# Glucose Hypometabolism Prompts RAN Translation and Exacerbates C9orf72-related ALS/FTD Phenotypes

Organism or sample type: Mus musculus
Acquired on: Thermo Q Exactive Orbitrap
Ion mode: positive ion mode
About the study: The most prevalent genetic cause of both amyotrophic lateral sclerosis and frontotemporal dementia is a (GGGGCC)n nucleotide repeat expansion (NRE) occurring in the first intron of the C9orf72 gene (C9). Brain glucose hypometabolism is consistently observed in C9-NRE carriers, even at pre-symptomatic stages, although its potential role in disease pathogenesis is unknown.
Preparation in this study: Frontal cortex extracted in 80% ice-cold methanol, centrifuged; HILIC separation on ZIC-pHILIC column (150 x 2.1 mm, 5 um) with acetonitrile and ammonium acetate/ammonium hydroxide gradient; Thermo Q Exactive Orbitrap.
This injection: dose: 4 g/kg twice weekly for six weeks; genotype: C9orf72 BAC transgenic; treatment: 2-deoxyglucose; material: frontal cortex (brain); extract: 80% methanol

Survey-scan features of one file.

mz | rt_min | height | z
431.127 | 12.06 | 5.9e4 | -
79.989 | 12.06 | 5.9e4 | -
339.068 | 12.06 | 4.6e4 | -
286.997 | 12.06 | 4.3e4 | -
315.048 | 12.06 | 4.2e4 | -
304.174 | 12.06 | 4.0e4 | -
446.026 | 12.06 | 3.9e4 | -
214.179 | 12.06 | 3.9e4 | -
152.081 | 12.06 | 3.8e4 | -
443.160 | 12.06 | 3.7e4 | -
120.065 | 12.08 | 3.5e5 | -
230.042 | 12.08 | 7.3e4 | -
148.055 | 12.08 | 7.1e4 | -
198.052 | 12.08 | 5.9e4 | -
260.033 | 12.08 | 5.5e4 | -
184.027 | 12.08 | 5.0e4 | -
161.078 | 12.08 | 4.4e4 | -
568.135 | 12.08 | 4.4e4 | -
206.084 | 12.08 | 3.7e4 | -
134.049 | 12.08 | 3.3e4 | -
564.096 | 12.10 | 1.5e5 | -
187.071 | 12.10 | 1.4e5 | -
262.139 | 12.10 | 1.3e5 | -
296.054 | 12.10 | 1.0e5 | -
182.063 | 12.10 | 9.9e4 | -
684.253 | 12.10 | 8.5e4 | 1
74.023 | 12.10 | 8.5e4 | -
297.980 | 12.10 | 6.5e4 | -
134.039 | 12.10 | 5.9e4 | -
156.026 | 12.10 | 5.4e4 | -
250.102 | 12.10 | 5.1e4 | -
134.040 | 12.10 | 4.1e4 | -
132.113 | 12.10 | 3.9e4 | -
689.207 | 12.10 | 3.5e4 | -
135.041 | 12.10 | 3.2e4 | -
276.013 | 12.12 | 1.8e5 | -
344.094 | 12.12 | 1.8e5 | -
276.154 | 12.12 | 1.3e5 | -
389.048 | 12.12 | 1.1e5 | -
254.031 | 12.12 | 8.2e4 | -
345.000 | 12.12 | 8.0e4 | -
500.089 | 12.12 | 7.6e4 | -
223.089 | 12.12 | 5.5e4 | -
269.073 | 12.12 | 5.3e4 | -
366.106 | 12.12 | 5.3e4 | -
257.088 | 12.12 | 5.1e4 | -
241.985 | 12.12 | 4.9e4 | -
309.164 | 12.12 | 4.0e4 | -
182.081 | 12.12 | 3.6e4 | -
346.159 | 12.12 | 3.5e4 | -
360.067 | 12.12 | 3.3e4 | -
319.123 | 12.12 | 3.3e4 | -
389.130 | 12.12 | 3.3e4 | -
273.118 | 12.12 | 3.3e4 | -
191.066 | 12.14 | 3.5e5 | -
122.081 | 12.14 | 2.5e5 | -
304.160 | 12.14 | 2.0e5 | -
199.034 | 12.14 | 1.2e5 | -
395.066 | 12.14 | 9.0e4 | -
347.023 | 12.14 | 7.3e4 | -
126.091 | 12.14 | 6.4e4 | -
210.075 | 12.14 | 6.4e4 | -
185.114 | 12.14 | 6.1e4 | -
228.122 | 12.14 | 4.8e4 | -
255.028 | 12.14 | 4.3e4 | -
306.187 | 12.14 | 3.4e4 | -
242.641 | 12.16 | 3.8e5 | 2
290.133 | 12.16 | 7.3e4 | -
257.041 | 12.16 | 6.0e4 | -
234.096 | 12.16 | 5.0e4 | -
194.048 | 12.16 | 4.9e4 | -
82.048 | 12.16 | 4.6e4 | -
239.031 | 12.16 | 4.5e4 | -
484.275 | 12.16 | 4.3e4 | -
466.060 | 12.16 | 3.6e4 | -
165.065 | 12.16 | 3.3e4 | -
279.117 | 12.16 | 3.1e4 | -
205.154 | 12.18 | 2.8e5 | 1
330.071 | 12.18 | 2.6e5 | -
212.042 | 12.18 | 1.8e5 | 1
219.097 | 12.18 | 1.4e5 | -
342.068 | 12.18 | 1.1e5 | -
257.076 | 12.18 | 4.3e4 | -
227.114 | 12.18 | 3.2e4 | -
160.075 | 12.20 | 4.2e5 | -
177.102 | 12.20 | 3.2e5 | 1
220.018 | 12.20 | 2.0e5 | -
221.076 | 12.20 | 1.5e5 | -
285.120 | 12.20 | 1.1e5 | -
381.077 | 12.20 | 4.6e4 | -
216.086 | 12.22 | 2.7e5 | 1
359.095 | 12.22 | 1.7e5 | -
250.050 | 12.22 | 7.5e4 | -
315.078 | 12.22 | 6.6e4 | -
569.053 | 12.22 | 5.3e4 | -
293.097 | 12.22 | 4.7e4 | -
148.055 | 12.22 | 4.1e4 | -
235.992 | 12.22 | 3.7e4 | -
220.081 | 12.24 | 3.4e5 | 1
450.017 | 12.24 | 2.0e5 | -
615.152 | 12.24 | 8.1e4 | -
405.198 | 12.24 | 4.6e4 | -
506.012 | 12.24 | 4.0e4 | -
394.126 | 12.24 | 3.1e4 | -
262.102 | 12.26 | 3.9e5 | 1
287.051 | 12.26 | 7.4e4 | -
285.068 | 12.26 | 6.0e4 | -
357.054 | 12.26 | 5.4e4 | -
284.078 | 12.26 | 5.0e4 | -
205.118 | 12.29 | 2.6e5 | -
103.061 | 12.29 | 7.5e4 | -
263.086 | 12.29 | 6.6e4 | -
140.070 | 12.29 | 4.7e4 | -
182.092 | 12.29 | 3.1e4 | -
241.048 | 12.31 | 3.0e5 | -
338.075 | 12.31 | 1.2e5 | -
266.159 | 12.31 | 5.9e4 | -
290.144 | 12.31 | 4.8e4 | -
346.039 | 12.31 | 4.4e4 | -
160.060 | 12.31 | 4.1e4 | -
244.092 | 12.33 | 1.4e5 | -
232.092 | 12.33 | 9.7e4 | -
469.048 | 12.33 | 9.0e4 | -
117.102 | 12.33 | 6.7e4 | -
710.220 | 12.33 | 5.6e4 | -
156.101 | 12.33 | 4.2e4 | -
224.185 | 12.33 | 3.5e4 | -
827.920 | 12.33 | 3.2e4 | 3
828.421 | 12.33 | 3.2e4 | -
126.102 | 12.33 | 3.0e4 | -
625.113 | 12.35 | 3.5e5 | 1
151.625 | 12.35 | 1.8e5 | 2
237.107 | 12.35 | 1.3e5 | -
140.037 | 12.35 | 9.5e4 | -
422.034 | 12.35 | 6.4e4 | -
223.057 | 12.35 | 3.2e4 | -
630.068 | 12.37 | 1.1e5 | 1
709.789 | 12.37 | 6.1e4 | -
323.108 | 12.37 | 6.1e4 | -
710.363 | 12.37 | 4.0e4 | -
405.007 | 12.37 | 3.6e4 | -
427.030 | 12.37 | 3.1e4 | -
444.269 | 12.37 | 3.0e4 | -
371.035 | 12.39 | 2.0e5 | -
273.147 | 12.39 | 9.1e4 | -
710.076 | 12.39 | 8.5e4 | -
233.041 | 12.39 | 8.1e4 | -
300.191 | 12.39 | 3.4e4 | -
490.072 | 12.39 | 3.1e4 | -
247.092 | 12.41 | 1.0e5 | -
709.933 | 12.41 | 5.6e4 | -
249.053 | 12.41 | 4.5e4 | -
351.040 | 12.41 | 3.2e4 | -
621.568 | 12.41 | 3.2e4 | -
255.063 | 12.45 | 6.6e4 | -
706.062 | 12.45 | 5.9e4 | -
212.105 | 12.45 | 4.5e4 | -
277.102 | 12.45 | 3.5e4 | -
144.065 | 12.47 | 3.4e5 | -
168.065 | 12.47 | 2.1e5 | -
176.961 | 12.47 | 7.2e4 | -
447.030 | 12.47 | 7.0e4 | -
218.983 | 12.47 | 5.8e4 | -
260.010 | 12.47 | 5.0e4 | -
253.007 | 12.49 | 1.3e5 | -
400.899 | 12.49 | 5.4e4 | -
248.052 | 12.52 | 2.9e5 | -
433.885 | 12.52 | 2.3e5 | -
213.015 | 12.52 | 2.1e5 | -
231.026 | 12.52 | 2.0e5 | -
438.841 | 12.52 | 1.8e5 | -
336.893 | 12.52 | 1.7e5 | -
353.919 | 12.52 | 1.1e5 | -
97.028 | 12.52 | 9.5e4 | -
254.041 | 12.52 | 6.9e4 | -
487.114 | 12.52 | 4.9e4 | -
292.078 | 12.52 | 4.5e4 | -
373.910 | 12.52 | 4.0e4 | -
416.859 | 12.54 | 3.1e5 | -
112.050 | 12.54 | 1.4e5 | -
140.010 | 12.54 | 1.3e5 | -
256.927 | 12.54 | 8.2e4 | -
248.087 | 12.54 | 7.3e4 | -
196.960 | 12.54 | 6.1e4 | -
212.083 | 12.54 | 5.1e4 | -
316.960 | 12.54 | 4.9e4 | -
262.138 | 12.54 | 4.4e4 | -
279.004 | 12.54 | 3.9e4 | -
278.097 | 12.54 | 3.7e4 | -
531.862 | 12.54 | 3.5e4 | -
217.987 | 12.54 | 3.2e4 | -
191.010 | 12.56 | 1.4e5 | -
116.010 | 12.56 | 7.8e4 | -
98.984 | 12.56 | 4.9e4 | -
300.083 | 12.56 | 3.1e4 | -
309.045 | 12.58 | 3.8e4 | -
278.062 | 12.60 | 1.0e5 | -
416.871 | 12.60 | 4.1e4 | -
540.832 | 12.60 | 3.3e4 | -
260.052 | 12.62 | 3.8e4 | -
